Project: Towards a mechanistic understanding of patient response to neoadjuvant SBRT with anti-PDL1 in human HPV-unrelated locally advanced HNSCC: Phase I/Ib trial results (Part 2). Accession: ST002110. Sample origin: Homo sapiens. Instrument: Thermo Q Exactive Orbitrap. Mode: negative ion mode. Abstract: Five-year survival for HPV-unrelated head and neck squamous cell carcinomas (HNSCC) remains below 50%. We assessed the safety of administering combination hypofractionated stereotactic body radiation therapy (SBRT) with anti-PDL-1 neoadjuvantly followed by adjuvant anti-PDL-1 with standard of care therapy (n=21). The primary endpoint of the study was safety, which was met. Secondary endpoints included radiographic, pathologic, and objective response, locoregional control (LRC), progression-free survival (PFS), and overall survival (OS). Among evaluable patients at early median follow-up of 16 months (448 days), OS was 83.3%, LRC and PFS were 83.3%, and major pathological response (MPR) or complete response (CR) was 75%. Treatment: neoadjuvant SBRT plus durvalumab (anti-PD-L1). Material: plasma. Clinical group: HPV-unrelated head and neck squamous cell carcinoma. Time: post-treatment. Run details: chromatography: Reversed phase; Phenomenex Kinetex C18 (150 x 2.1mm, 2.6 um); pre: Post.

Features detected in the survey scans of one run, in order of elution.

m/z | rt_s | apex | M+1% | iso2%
123.019 | 104 | 3.8e4 | - | -
81.044 | 104 | 3.3e4 | - | -
67.029 | 104 | 2.4e4 | - | -
143.070 | 104 | 2.1e5 | - | -
259.155 | 104 | 2.1e5 | - | -
335.649 | 104 | 1.9e5 | - | -
189.112 | 104 | 1.9e5 | - | -
110.035 | 104 | 1.8e5 | - | -
145.086 | 104 | 1.8e5 | - | -
117.927 | 104 | 1.8e5 | - | -
298.807 | 104 | 1.7e5 | - | -
361.223 | 104 | 1.6e5 | - | -
185.081 | 104 | 1.6e5 | - | -
199.096 | 104 | 1.6e5 | - | -
69.008 | 104 | 1.5e5 | - | -
101.059 | 104 | 1.5e5 | - | -
232.059 | 104 | 1.5e5 | - | -
291.080 | 104 | 1.4e5 | - | -
421.114 | 104 | 1.4e5 | - | -
225.113 | 104 | 1.4e5 | - | -
123.055 | 104 | 1.3e5 | - | -
122.035 | 104 | 1.3e5 | - | -
275.150 | 104 | 1.3e5 | - | -
271.155 | 104 | 1.3e5 | - | -
200.129 | 104 | 1.2e5 | - | -
245.103 | 104 | 1.2e5 | - | -
302.660 | 104 | 1.2e5 | - | -
231.415 | 104 | 1.2e5 | - | -
230.834 | 104 | 1.2e5 | - | -
255.232 | 104 | 1.1e5 | 30 | -
269.140 | 104 | 1.0e5 | - | -
287.150 | 104 | 1.0e5 | - | -
258.171 | 104 | 1.0e5 | - | -
253.106 | 104 | 9.4e4 | - | -
211.097 | 104 | 9.3e4 | - | -
245.139 | 104 | 9.2e4 | - | -
155.070 | 104 | 9.0e4 | - | -
163.061 | 104 | 9.0e4 | - | -
183.102 | 104 | 9.0e4 | - | -
285.135 | 104 | 8.2e4 | - | -
114.933 | 104 | 7.7e4 | - | -
241.107 | 104 | 7.7e4 | - | -
131.035 | 104 | 7.6e4 | - | -
389.181 | 104 | 7.5e4 | - | -
315.085 | 104 | 7.4e4 | - | -
259.119 | 104 | 7.0e4 | - | -
137.034 | 104 | 7.0e4 | - | -
277.129 | 104 | 6.6e4 | - | -
140.045 | 104 | 6.6e4 | - | -
317.160 | 104 | 6.6e4 | - | -
81.031 | 104 | 6.4e4 | - | -
329.161 | 104 | 6.2e4 | - | -
363.165 | 104 | 5.7e4 | - | -
139.050 | 104 | 5.6e4 | - | -
334.047 | 104 | 5.5e4 | - | -
217.144 | 104 | 5.2e4 | - | -
271.119 | 104 | 5.0e4 | - | -
118.926 | 104 | 5.0e4 | - | -
133.039 | 104 | 4.6e4 | - | -
164.045 | 104 | 4.4e4 | - | -
99.044 | 104 | 3.9e4 | - | -
155.107 | 104 | 3.8e4 | - | -
197.118 | 104 | 3.8e4 | - | -
181.086 | 104 | 3.4e4 | - | -
111.055 | 104 | 3.4e4 | - | -
151.039 | 104 | 3.3e4 | - | -
495.224 | 104 | 3.1e4 | - | -
343.995 | 104 | 3.0e4 | - | -
153.054 | 104 | 2.8e4 | - | -
151.050 | 104 | 2.6e4 | - | -
114.038 | 104 | 2.5e4 | - | -
157.122 | 105 | 2.1e5 | - | -
385.169 | 105 | 1.8e5 | - | -
525.270 | 105 | 1.6e5 | 47 | -
404.212 | 105 | 1.6e5 | - | -
130.040 | 105 | 1.6e5 | - | -
143.107 | 105 | 1.6e5 | - | -
65.013 | 105 | 1.6e5 | - | -
288.620 | 105 | 1.4e5 | - | -
215.071 | 105 | 1.4e5 | - | -
153.091 | 105 | 1.1e5 | - | -
197.081 | 105 | 1.0e5 | - | -
364.173 | 105 | 8.5e4 | - | -
549.125 | 105 | 8.2e4 | - | -
130.065 | 105 | 6.8e4 | - | -
195.066 | 105 | 6.0e4 | - | -
273.134 | 105 | 6.0e4 | - | -
567.172 | 105 | 5.9e4 | - | -
195.102 | 105 | 5.3e4 | - | -
297.134 | 105 | 4.6e4 | - | -
116.024 | 105 | 4.4e4 | - | -
223.097 | 105 | 4.4e4 | - | -
336.659 | 105 | 4.2e4 | - | -
94.028 | 105 | 4.2e4 | - | -
301.166 | 105 | 3.9e4 | - | -
122.023 | 105 | 3.8e4 | - | -
113.059 | 105 | 3.7e4 | - | -
198.113 | 105 | 3.5e4 | - | -
119.024 | 105 | 3.5e4 | - | -
192.926 | 105 | 3.2e4 | - | -
